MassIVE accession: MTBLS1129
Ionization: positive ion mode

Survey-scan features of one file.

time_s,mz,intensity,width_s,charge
253,612.673,6.1e4,2,-
253,613.376,5.6e4,2,-
253,619.661,5.6e4,2,-
253,618.962,5.4e4,2,-
253,711.940,5.1e4,2,-
253,612.957,5.0e4,2,-
253,607.800,4.5e4,2,-
253,612.110,4.2e4,2,-
253,613.803,3.7e4,2,-
253,619.954,3.7e4,3,-
253,613.234,3.6e4,2,-
253,607.938,3.4e4,2,-
253,719.112,3.3e4,2,3
253,616.663,3.3e4,1,-
253,711.120,3.2e4,2,2
253,618.261,2.9e4,2,-
253,620.657,2.9e4,2,-
253,622.807,2.8e4,2,-
253,718.284,2.8e4,2,3
253,710.948,2.5e4,2,3
253,610.228,2.5e4,2,-
253,718.447,2.5e4,3,-
253,620.378,2.4e4,2,-
253,614.229,2.3e4,2,-
253,849.735,2.0e4,2,-
253,614.503,1.9e4,2,-
254,619.107,6.0e4,2,-
254,619.810,5.5e4,2,-
254,619.245,4.3e4,2,-
254,625.814,3.9e4,2,-
254,719.277,3.7e4,2,-
254,625.532,3.5e4,2,-
254,726.449,3.5e4,2,-
254,626.807,3.4e4,2,-
254,726.618,3.3e4,2,-
254,631.675,3.2e4,3,-
254,625.115,2.8e4,2,-
254,720.108,2.8e4,1,-
254,727.272,2.7e4,2,-
254,615.809,2.7e4,1,-
254,727.448,2.7e4,2,-
254,626.662,2.6e4,2,-
254,725.783,2.5e4,2,-
254,614.087,2.4e4,2,-
254,624.967,2.4e4,2,-
254,632.527,2.3e4,2,-
254,859.531,2.3e4,2,-
254,622.113,2.3e4,2,-
254,622.659,2.1e4,2,-
254,719.937,2.0e4,2,-
254,622.261,1.8e4,2,-
254,716.271,1.8e4,2,-
254,868.130,1.6e4,1,-
254,627.361,1.6e4,1,-
254,628.951,1.5e4,2,-
254,868.324,1.5e4,2,-
254,625.390,4.7e4,2,-
254,626.101,4.1e4,2,-
254,631.821,3.6e4,2,-
254,630.973,3.3e4,2,-
254,632.384,3.2e4,2,-
254,626.245,2.8e4,1,-
254,638.823,2.8e4,2,-
254,624.541,2.7e4,2,-
254,733.787,2.6e4,2,3
254,631.118,2.6e4,1,-
254,618.536,2.3e4,2,-
254,625.674,2.3e4,2,-
254,725.625,2.1e4,2,-
254,734.783,2.0e4,1,-
254,740.460,1.7e4,3,-
254,641.666,1.4e4,2,-
254,631.268,1.3e4,1,-
254,631.684,4.5e4,2,-
254,631.539,3.6e4,2,-
254,637.827,3.4e4,2,-
254,637.971,3.3e4,2,1
254,631.396,2.9e4,2,-
254,638.680,2.7e4,1,-
254,631.970,2.6e4,2,-
254,733.952,2.6e4,3,-
254,638.540,2.3e4,2,-
254,638.112,2.2e4,2,-
254,637.122,2.2e4,2,-
254,741.291,2.1e4,2,-
254,734.615,1.9e4,2,-
254,741.121,1.9e4,2,-
254,637.271,1.8e4,2,-
254,645.250,1.7e4,1,-
254,643.422,1.6e4,2,-
254,732.958,1.5e4,2,-
254,740.640,1.4e4,2,-
254,644.681,1.4e4,2,-
254,877.139,1.4e4,2,-
254,560.844,1.3e4,2,-
254,560.474,1.3e4,1,-
254,565.979,1.3e4,2,-
254,561.098,1.2e4,2,-
254,748.794,1.2e4,3,-
254,643.974,2.0e4,2,-
